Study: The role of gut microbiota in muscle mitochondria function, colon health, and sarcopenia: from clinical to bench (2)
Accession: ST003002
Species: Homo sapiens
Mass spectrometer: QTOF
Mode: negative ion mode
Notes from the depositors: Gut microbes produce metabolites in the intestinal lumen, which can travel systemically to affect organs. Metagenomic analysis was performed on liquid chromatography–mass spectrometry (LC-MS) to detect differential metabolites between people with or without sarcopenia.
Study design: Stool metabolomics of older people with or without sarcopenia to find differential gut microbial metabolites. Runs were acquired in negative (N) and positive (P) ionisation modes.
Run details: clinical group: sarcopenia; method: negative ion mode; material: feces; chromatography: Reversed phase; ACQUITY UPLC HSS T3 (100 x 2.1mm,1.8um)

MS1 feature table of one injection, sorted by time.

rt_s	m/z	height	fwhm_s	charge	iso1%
73	231.135	4.2e2	2	-	-
73	140.072	3.3e2	2	-	-
74	116.018	7.6e2	3	-	-
74	232.029	5.8e2	3	-	-
74	231.051	5.4e2	3	-	-
74	128.017	4.5e2	2	-	-
74	384.934	3.8e2	36	-	-
74	514.891	2.6e2	3	-	-
74	296.007	7.5e2	2	-	-
74	289.002	4.6e2	6	-	-
74	175.972	3.7e2	3	-	-
75	285.880	8.5e2	4	-	-
75	120.039	6.9e2	4	-	-
75	265.078	6.8e2	3	-	-
75	240.995	6.3e2	4	-	-
75	94.030	1.4e3	4	-	-
75	127.871	9.9e2	28	-	-
75	206.022	6.5e2	4	-	-
75	221.987	5.1e2	5	-	-
75	274.986	5.1e2	5	-	-
75	291.987	4.7e2	16	-	-
75	271.924	3.9e2	4	-	-
75	251.987	3.7e2	3	-	-
75	210.940	3.7e2	2	-	-
75	261.054	3.2e2	3	-	-
75	150.056	2.8e2	3	-	-
76	99.009	1.2e3	4	-	-
76	277.860	8.1e2	4	-	-
76	279.858	7.8e2	4	-	-
76	238.073	7.4e2	5	-	-
76	243.881	6.8e2	5	-	-
76	194.082	4.7e2	4	-	-
76	249.903	4.2e2	4	-	-
76	322.096	1.1e3	10	-	-
76	241.884	9.1e2	4	-	-
76	201.040	7.3e2	6	-	-
76	260.023	6.7e2	7	-	-
77	425.167	3.4e2	3	-	-
77	119.035	3.3e2	11	-	-
77	281.248	2.9e2	12	-	-
77	142.051	3.1e2	5	-	-
78	254.069	1.1e3	4	-	-
78	389.905	6.0e2	3	-	-
78	249.044	5.5e2	3	-	-
78	263.044	9.3e2	4	-	-
78	351.931	5.9e2	3	-	-
78	355.125	4.4e2	9	-	-
78	124.041	3.2e2	3	-	-
78	203.055	2.9e2	5	-	-
78	111.020	2.9e2	2	-	-
79	165.042	8.7e2	3	-	-
79	153.032	8.1e2	3	-	-
79	216.124	6.7e2	5	-	-
79	229.902	5.7e2	3	-	-
79	387.907	4.9e2	4	-	-
79	214.019	4.5e2	3	-	-
79	125.001	4.5e2	3	-	-
79	59.015	4.1e2	10	-	-
79	353.929	3.4e2	2	-	-
79	227.905	1.2e3	4	-	-
79	282.085	5.4e2	3	-	-
80	189.858	3.2e2	3	-	-
80	242.067	3.3e2	3	-	-
80	228.088	2.5e2	4	-	-
81	514.891	2.8e2	3	-	-
82	275.023	1.5e3	5	-	-
82	320.008	4.4e2	5	-	-
82	105.046	4.3e2	4	-	-
82	123.056	4.3e2	6	-	-
82	186.856	3.7e2	9	-	-
82	195.933	3.3e2	3	-	-
82	87.010	2.7e2	4	-	-
83	194.928	9.1e2	30	-	-
83	199.083	4.3e2	3	-	-
83	393.893	3.3e2	17	-	-
84	223.846	6.5e2	55	-	-
84	197.068	5.6e2	7	-	-
84	130.944	4.2e2	82	-	-
84	103.040	1.5e3	6	-	-
84	167.882	3.3e2	12	-	-
84	231.051	2.7e2	6	-	-
85	193.816	2.9e2	5	-	-
85	128.036	4.3e2	7	-	-
85	181.839	3.5e2	9	-	-
86	135.031	1.3e3	5	-	-
86	179.841	6.6e2	32	-	-
86	371.028	2.3e2	2	-	-
87	97.960	4.3e2	38	-	-
87	145.862	4.1e2	14	-	-
87	281.248	2.5e2	3	-	-
87	280.028	1.1e3	7	-	-
87	249.044	4.5e2	4	-	-
87	114.056	3.9e2	7	-	-
87	158.847	3.7e2	33	-	-
87	212.056	3.5e2	15	-	-
87	375.942	3.1e2	3	-	-
87	161.046	2.9e2	6	-	-
87	198.906	2.7e2	7	-	-
88	287.055	4.7e2	5	-	-
88	158.082	4.3e2	6	-	-
88	180.830	3.2e2	3	-	-
88	189.857	3.1e2	10	-	-
88	203.075	3.8e2	6	-	-
88	115.041	3.1e2	11	-	-
89	495.169	6.2e2	7	-	-
89	281.125	4.2e2	7	-	-
89	468.150	4.0e2	4	-	-
89	245.896	3.9e2	17	-	-
89	619.243	3.8e2	4	-	-
89	110.985	3.2e2	3	-	-
90	266.089	1.3e3	5	-	-
91	192.958	5.1e2	31	-	-
91	210.900	4.3e2	28	-	-
91	59.015	3.8e2	4	-	-
91	197.903	3.4e2	17	-	-
92	211.072	3.6e2	3	-	-
92	166.865	2.7e2	5	-	-
92	275.907	9.3e2	6	-	-
92	202.861	6.3e2	5	-	-
92	263.976	5.6e2	5	-	-
92	307.915	5.1e2	3	-	-
93	271.939	6.3e2	4	-	-
93	219.881	5.2e2	5	-	-
93	241.928	4.8e2	4	-	-
93	182.897	4.1e2	4	-	-
93	251.863	1.5e3	4	-	-
93	253.861	1.4e3	5	-	-
93	239.931	1.3e3	5	-	-
93	200.863	1.0e3	6	-	-
93	138.056	4.7e2	11	-	-
93	331.960	3.9e2	4	-	-
94	182.046	6.3e2	9	-	-
94	255.858	5.2e2	7	-	-
94	277.904	5.2e2	5	-	-
94	303.050	4.2e2	3	-	-
94	124.891	3.7e2	11	-	-
94	257.077	4.3e2	5	-	-
95	121.923	3.8e2	10	-	-
95	190.043	3.6e2	4	-	-
95	145.051	3.4e2	7	-	-
95	331.115	4.4e2	6	-	-
96	156.067	3.1e2	4	-	-
96	119.037	3.4e2	6	-	-
96	198.077	3.0e2	6	-	-
96	133.015	2.8e2	6	-	-
97	161.082	5.0e2	2	-	-
97	185.045	4.3e2	9	-	-
97	195.933	4.5e2	15	-	-
97	520.186	4.3e2	5	-	-
97	393.892	3.7e2	9	-	-
97	167.882	3.1e2	5	-	-
98	122.894	1.1e3	106	-	-
98	165.913	8.5e2	45	-	-
98	493.168	7.5e2	5	-	-
98	555.160	4.6e2	6	-	-
98	379.160	4.4e2	5	-	-
98	279.233	2.6e2	4	-	-
98	186.883	2.5e2	3	-	-
98	254.067	4.4e2	13	-	-
99	233.066	7.6e2	6	-	-
99	299.124	4.9e2	7	-	-
99	128.036	2.8e2	5	-	-
99	170.045	6.5e2	8	-	-
99	184.884	4.8e2	32	-	-
99	335.065	4.4e2	3	-	-
99	165.020	4.0e2	18	-	-
99	185.875	3.0e2	7	-	-
100	225.930	9.4e2	41	-	-
100	378.918	3.7e2	5	-	-
100	283.068	4.7e2	4	-	-
101	177.845	7.5e2	43	-	-
101	145.862	4.6e2	122	-	-
101	297.155	6.1e2	5	-	-
101	140.047	4.0e2	3	-	-
101	195.907	2.4e2	4	-	-
102	201.889	7.5e2	42	-	-
102	170.884	5.9e2	43	-	-
102	180.831	3.3e2	6	-	-
102	457.191	3.0e2	6	-	-
102	267.936	2.8e2	5	-	-
102	264.051	1.4e3	10	-	-
102	302.065	5.2e2	3	-	-
103	189.957	1.3e3	69	-	-
103	134.047	8.3e2	3	-	-
103	186.856	3.7e2	5	-	-
103	220.061	3.4e2	8	-	-
103	173.045	4.2e2	14	-	-
103	326.109	3.7e2	2	-	-
103	59.015	3.1e2	7	-	-
104	131.035	1.3e3	5	-	-
104	87.046	9.6e2	5	-	-
104	215.055	2.5e2	10	-	-
104	195.933	3.3e2	5	-	-
104	243.916	3.3e2	2	-	-
105	117.056	1.4e3	4	-	-
105	161.082	7.8e2	4	-	-
105	189.067	8.8e2	7	-	-
105	232.975	3.5e2	17	-	-
105	163.044	3.4e2	2	-	-
105	198.906	3.4e2	16	-	-
106	243.897	6.6e2	37	-	-
107	256.082	4.7e2	8	-	-
107	133.015	3.1e2	11	-	-
107	149.918	2.7e2	3	-	-
108	579.145	3.6e2	2	-	-
108	202.072	3.5e2	5	-	-
109	254.975	5.6e2	2	-	-
109	249.049	5.3e2	3	-	-
109	103.055	4.5e2	3	-	-
109	246.074	4.2e2	3	-	-
109	245.895	3.6e2	18	-	-
109	124.891	3.4e2	23	-	-
109	322.061	3.3e2	2	-	-
109	279.019	3.2e2	3	-	-
109	222.030	5.3e2	4	-	-
109	214.071	3.2e2	4	-	-
109	101.025	2.9e2	8	-	-
110	358.135	6.1e2	6	-	-
110	284.021	6.0e2	5	-	-
110	203.886	5.9e2	37	-	-
110	198.077	4.0e2	8	-	-
110	215.051	3.3e2	6	-	-
110	175.025	2.7e2	9	-	-
110	121.923	2.6e2	6	-	-
110	159.066	1.2e3	5	-	-
110	331.116	1.1e3	5	-	-
110	420.004	6.4e2	4	-	-
110	333.113	5.2e2	8	-	-
110	460.218	3.8e2	2	-	-
110	146.938	2.8e2	5	-	-
111	244.130	9.8e2	4	-	-
111	278.107	5.7e2	3	-	-
111	422.001	4.2e2	3	-	-
111	378.917	4.0e2	18	-	-
111	187.060	3.6e2	8	-	-
111	231.051	1.1e3	6	-	-
111	175.061	1.0e3	6	-	-
111	355.160	5.9e2	5	-	-
111	291.988	5.6e2	56	-	-
111	165.042	4.8e2	4	-	-
112	83.014	5.4e2	8	-	-
112	225.088	3.5e2	4	-	-
112	393.893	3.1e2	2	-	-
112	403.921	1.1e3	3	-	-
112	304.078	1.0e3	3	-	-
112	367.944	8.0e2	3	-	-
112	211.083	5.2e2	3	-	-
112	405.919	3.7e2	2	-	-
112	94.031	3.3e2	8	-	-
112	270.110	3.2e2	3	-	-
113	173.082	1.5e3	4	-	-
113	365.947	1.4e3	4	-	-
113	401.924	1.1e3	4	-	-
113	301.104	9.1e2	3	-	-
113	108.046	4.1e2	4	-	-
113	243.917	3.9e2	4	-	-
113	279.056	7.2e2	4	-	-
113	241.920	5.8e2	4	-	-
113	354.129	4.2e2	16	-	-
113	284.088	3.1e2	3	-	-
113	619.243	2.4e2	5	-	-
114	152.036	7.2e2	5	-	-
114	240.051	6.2e2	7	-	-
114	198.907	3.1e2	3	-	-
114	232.063	2.4e2	6	-	-
115	267.073	5.6e2	2	-	-
115	222.830	6.5e2	158	-	-
115	420.005	3.9e2	3	-	-
116	173.045	1.3e3	5	-	-
116	161.082	7.4e2	3	-	-
116	193.816	3.4e2	4	-	-
116	141.017	4.5e2	41	-	-
117	232.975	4.3e2	34	-	-
117	236.057	4.1e2	8	-	-
117	158.847	4.0e2	9	-	-
117	121.923	3.6e2	4	-	-
117	334.932	1.1e3	7	-	-
117	105.002	4.5e2	2	-	-
117	167.909	3.0e2	4	-	-
118	168.887	1.0e3	44	-	-
118	493.168	7.5e2	5	-	-
118	336.929	4.9e2	6	-	-
118	839.335	2.9e2	6	-	-
118	278.107	6.3e2	3	-	-
118	209.949	5.4e2	43	-	-
118	379.161	4.2e2	4	-	-
118	90.986	3.9e2	6	-	-
118	195.933	3.9e2	6	-	-
118	214.880	3.3e2	4	-	-
119	243.894	4.8e2	6	-	-
119	393.892	3.0e2	4	-	-
119	228.088	2.9e2	3	-	-
119	520.187	6.2e2	5	-	-
119	144.045	5.6e2	7	-	-
119	316.965	5.5e2	8	-	-
120	115.041	5.8e2	6	-	-
120	495.165	3.5e2	3	-	-
120	232.028	4.3e2	4	-	-
121	114.092	8.5e2	3	-	-
121	983.990	2.7e2	6	-	-
121	113.025	1.1e3	5	-	-
121	188.035	4.4e2	3	-	-
121	108.045	4.0e2	3	-	-
121	217.107	3.9e2	2	-	-
121	250.983	3.6e2	3	-	-
121	216.013	3.4e2	3	-	-
122	255.899	1.4e3	4	-	-
122	293.873	1.4e3	3	-	-
122	257.897	9.5e2	5	-	-
122	318.923	8.4e2	3	-	-
122	320.920	7.2e2	3	-	-
122	180.067	3.3e2	4	-	-
122	193.816	2.8e2	4	-	-
122	157.863	2.6e2	3	-	-
122	291.876	1.1e3	3	-	-
122	116.072	5.4e2	3	-	-
123	332.095	3.3e2	2	-	-
123	94.030	3.0e2	7	-	-
123	437.213	1.5e3	2	-	-
123	303.080	9.9e2	3	-	-
123	316.072	9.1e2	4	-	-
123	382.939	8.4e2	3	-	-
123	195.053	6.3e2	3	-	-
123	361.010	5.8e2	3	-	-
123	242.067	5.6e2	7	-	-
123	272.021	3.7e2	2	-	-
123	328.150	3.0e2	3	-	-
123	112.041	2.8e2	4	-	-
124	271.014	1.2e3	3	-	-
124	254.079	9.6e2	3	-	-
124	338.052	7.1e2	3	-	-
124	276.060	5.8e2	3	-	-
124	384.934	5.2e2	104	-	-
124	99.045	5.0e2	3	-	-
125	260.023	8.1e2	5	-	-
126	114.056	3.4e2	4	-	-
126	281.248	3.1e2	2	-	-
126	97.960	2.5e2	4	-	-
126	178.834	9.6e2	158	-	-
126	192.958	4.8e2	33	-	-
126	395.133	2.8e2	3	-	-
127	222.952	5.4e2	20	-	-
127	243.897	5.0e2	19	-	-
127	181.838	2.6e2	8	-	-
128	256.979	2.9e2	3	-	-
128	124.892	2.8e2	4	-	-
128	285.969	1.2e3	4	-	-
128	141.017	4.0e2	22	-	-
128	158.847	3.8e2	11	-	-
129	80.966	4.9e2	12	-	-
129	294.044	4.9e2	7	-	-
129	180.981	4.8e2	4	-	-
129	99.045	3.9e2	13	-	-
129	1036.992	2.8e2	4	-	-
129	115.040	2.4e2	5	-	-
129	241.921	5.3e2	4	-	-
129	185.045	3.5e2	4	-	-
130	195.933	3.5e2	11	-	-
130	159.067	3.1e2	2	-	-
130	117.056	1.2e3	4	-	-
130	256.065	5.6e2	2	-	-
130	214.880	3.8e2	7	-	-
130	243.916	2.9e2	4	-	-
131	229.155	4.3e2	3	-	-
131	955.968	3.2e2	3	-	-
131	236.056	6.7e2	6	-	-
131	232.028	4.3e2	8	-	-
131	124.892	3.9e2	3	-	-
131	983.990	2.4e2	4	-	-
132	677.285	7.3e2	5	-	-
132	393.893	3.2e2	22	-	-
132	175.098	4.7e2	2	-	-
132	713.261	3.5e2	5	-	-
133	231.087	4.0e2	2	-	-
133	578.229	3.7e2	5	-	-
133	197.903	3.5e2	4	-	-
133	393.118	5.8e2	4	-	-
133	210.900	4.1e2	11	-	-
133	184.883	3.1e2	10	-	-
134	176.837	1.1e3	129	-	-
134	253.119	8.1e2	3	-	-
134	229.108	3.6e2	2	-	-
134	187.061	5.2e2	8	-	-
135	233.102	1.1e3	3	-	-
135	143.071	2.7e2	6	-	-
136	201.023	9.4e2	4	-	-
136	244.065	6.6e2	4	-	-
136	176.036	4.5e2	3	-	-
136	135.046	4.0e2	3	-	-
136	281.248	2.8e2	3	-	-
136	159.032	1.0e3	3	-	-
136	117.035	7.2e2	3	-	-
136	366.870	4.8e2	3	-	-
136	227.140	3.6e2	9	-	-
136	193.816	3.0e2	6	-	-
137	251.030	7.0e2	4	-	-
137	364.870	4.8e2	3	-	-
137	244.029	4.7e2	5	-	-
137	132.046	4.0e2	2	-	-
137	369.046	4.0e2	4	-	-
